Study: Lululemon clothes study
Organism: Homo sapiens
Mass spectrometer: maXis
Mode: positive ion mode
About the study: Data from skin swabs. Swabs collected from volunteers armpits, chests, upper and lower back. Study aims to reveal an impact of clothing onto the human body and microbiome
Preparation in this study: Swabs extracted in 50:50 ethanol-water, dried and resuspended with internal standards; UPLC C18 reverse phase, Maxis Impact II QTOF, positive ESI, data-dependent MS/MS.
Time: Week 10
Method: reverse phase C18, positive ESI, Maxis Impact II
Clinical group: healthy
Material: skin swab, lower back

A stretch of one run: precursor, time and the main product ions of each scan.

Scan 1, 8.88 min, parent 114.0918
[114.119,12]
[114.091,100]

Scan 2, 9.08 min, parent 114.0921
[114.091,100]
[114.053,16]
[114.033,20]
[113.106,18]

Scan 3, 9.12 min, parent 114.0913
[114.092,100]
[98.747,3]

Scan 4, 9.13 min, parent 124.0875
[124.155,4]
[124.087,100]
[124.037,6]
[123.091,11]
[123.061,4]

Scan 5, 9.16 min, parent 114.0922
[114.092,100]
[87.791,4]

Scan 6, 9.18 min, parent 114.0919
[114.151,2]
[114.092,100]
[114.043,7]
[113.111,7]
[113.073,11]

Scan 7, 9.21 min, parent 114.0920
[114.092,100]
[96.086,15]

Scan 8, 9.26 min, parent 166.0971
[166.101,100]
[166.083,23]
[165.117,21]
[165.078,15]

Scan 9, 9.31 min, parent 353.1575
[353.161,100]
[351.230,40]
[351.151,16]
[335.200,28]
[313.180,14]
[295.163,13]
[284.807,16]
[245.218,22]
[221.135,9]

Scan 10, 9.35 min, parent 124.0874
[124.086,100]
[79.870,4]

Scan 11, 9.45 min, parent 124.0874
[124.087,100]
[124.039,5]
[123.093,13]
[123.072,4]

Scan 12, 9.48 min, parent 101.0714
[101.072,100]
[100.444,13]

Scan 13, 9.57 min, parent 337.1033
[337.104,100]
[335.225,9]
[335.179,8]
[320.282,4]
[319.277,5]
[293.939,6]
[275.163,5]
[183.118,11]
[107.089,7]

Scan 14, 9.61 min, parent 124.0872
[124.268,5]
[124.239,4]
[124.087,100]
[124.044,8]
[123.702,5]
[123.093,14]

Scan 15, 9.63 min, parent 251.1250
[251.126,100]
[190.899,17]
[152.073,25]
[136.080,27]
[123.118,22]
[113.058,22]
[82.945,17]

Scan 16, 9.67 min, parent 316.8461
[315.174,100]
[301.211,19]
[280.187,14]
[263.160,21]
[254.068,20]
[190.890,14]
[82.948,17]

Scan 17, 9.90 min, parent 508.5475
[508.547,100]
[506.573,12]
[506.528,15]
[506.335,9]
[505.206,8]
[490.794,11]
[489.815,12]
[475.309,20]
[471.423,8]
[465.711,7]
[464.508,9]
[434.294,12]
[424.735,5]
[422.739,18]
[415.802,12]
[381.799,14]
[381.243,15]
[363.790,9]
[354.367,19]
[353.813,15]
[352.798,17]
[343.860,16]
[342.764,16]
[337.084,15]
[336.802,15]
[302.790,13]
[284.295,13]
[274.800,14]
[267.155,18]
[256.266,16]
[255.142,19]
[243.303,14]
[85.086,4]

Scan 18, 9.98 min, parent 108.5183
[101.012,47]
[100.954,25]
[100.012,43]
[98.961,36]
[98.014,100]
[97.011,49]
[89.965,35]
[86.942,40]
[74.936,39]

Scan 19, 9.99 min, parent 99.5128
[98.009,42]
[97.008,72]
[96.941,21]
[94.943,34]
[88.004,100]
[84.945,27]
[79.017,80]
[77.965,21]
[74.934,29]
